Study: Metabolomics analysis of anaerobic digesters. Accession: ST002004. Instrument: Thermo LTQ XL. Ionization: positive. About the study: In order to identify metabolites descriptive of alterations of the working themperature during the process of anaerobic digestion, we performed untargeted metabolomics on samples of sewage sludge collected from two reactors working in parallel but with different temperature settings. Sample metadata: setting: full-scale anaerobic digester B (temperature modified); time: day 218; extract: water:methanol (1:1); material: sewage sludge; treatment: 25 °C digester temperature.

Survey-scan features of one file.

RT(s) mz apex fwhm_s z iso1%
892 354.941 1.2e5 78 - -
892 98.975 4.2e4 7 - -
892 183.047 3.6e4 28 - -
892 256.948 2.7e4 8 - -
892 81.520 2.5e4 10 - -
892 104.992 2.3e4 20 - -
892 356.939 1.4e4 9 - -
892 524.306 1.2e4 11 - -
892 262.042 1.2e4 11 - -
892 232.929 1.1e4 11 - -
892 455.979 1.1e4 12 - -
893 377.007 4.6e4 41 - -
893 298.994 2.7e4 42 - -
893 256.954 1.2e4 7 - -
894 200.019 5.0e4 18 - -
894 200.027 4.8e4 60 - -
894 147.112 3.4e4 34 - -
894 325.073 1.7e4 15 - -
894 219.013 1.1e4 17 - -
894 199.180 8.3e3 6 - -
894 81.987 4.3e4 29 - -
894 228.493 1.6e4 16 - -
894 260.957 1.4e4 23 - -
895 220.021 4.4e4 48 - -
895 102.033 1.6e4 41 - -
896 286.106 1.2e4 8 - -
897 158.986 2.8e4 8 - -
898 98.975 5.1e4 11 - -
898 212.086 1.2e4 20 - -
898 201.020 1.2e4 20 - -
898 199.001 1.1e4 27 - -
899 90.525 2.3e4 19 - -
899 172.907 9.5e3 7 - -
900 123.091 4.0e5 19 - -
900 77.071 1.9e4 8 - -
900 98.000 8.6e3 8 - -
900 192.544 8.1e3 12 - -
901 474.974 3.2e4 34 - -
901 200.031 2.3e4 41 - -
901 200.013 1.9e4 21 - -
901 146.980 1.6e4 6 - -
901 286.483 1.1e4 5 - -
901 200.006 1.1e4 8 - -
901 464.306 9.0e3 7 - -
902 255.989 2.8e4 102 - -
902 59.059 2.2e4 4 - -
902 164.118 1.6e4 4 - -
902 98.964 8.6e3 4 - -
902 299.987 8.6e3 10 - -
902 192.052 1.0e4 5 - -
902 109.076 8.2e3 10 - -
903 200.042 2.2e4 35 - -
903 259.060 1.2e4 35 - -
903 200.035 9.9e3 14 - -
903 207.159 8.8e3 4 - -
904 198.950 3.7e4 10 - -
904 256.953 2.6e4 7 - -
904 256.948 1.9e4 6 - -
904 139.991 1.7e4 11 - -
904 98.974 1.6e4 18 - -
904 365.970 1.3e4 5 - -
904 86.517 1.2e4 15 - -
904 355.945 1.2e4 25 - -
904 330.336 1.0e4 8 - -
905 158.012 3.1e5 4 1 3
905 200.019 4.4e4 9 - -
905 158.989 1.0e4 14 - -
905 172.908 9.0e3 11 - -
906 567.328 2.6e4 12 - -
906 330.897 1.5e4 31 - -
907 287.117 7.4e4 20 - -
907 325.073 1.9e4 20 - -
907 276.155 9.1e3 7 - -
908 146.093 2.9e4 6 - -
908 546.399 1.9e4 12 - -
908 164.120 1.7e4 4 - -
908 164.119 1.5e4 11 - -
909 98.975 4.7e4 12 - -
909 59.047 8.4e3 18 - -
909 177.007 1.9e4 55 - -
909 277.477 1.8e4 10 - -
909 242.087 1.8e4 142 - -
909 124.086 9.9e3 27 - -
910 90.526 2.2e4 11 - -
910 118.086 1.9e4 14 - -
910 107.031 1.6e4 18 - -
910 191.022 1.6e4 41 - -
910 296.927 1.0e4 9 - -
910 256.956 9.6e3 7 - -
910 355.945 9.4e3 27 - -
911 139.988 1.3e4 19 - -
911 167.110 8.9e3 12 - -
912 158.012 3.7e5 12 1 4
912 59.061 1.5e4 4 - -
912 164.096 9.1e3 16 - -
913 218.149 2.7e4 10 - -
913 286.119 2.4e4 12 - -
913 104.106 2.3e4 10 - -
913 104.992 2.2e4 20 - -
913 77.071 2.2e4 13 - -
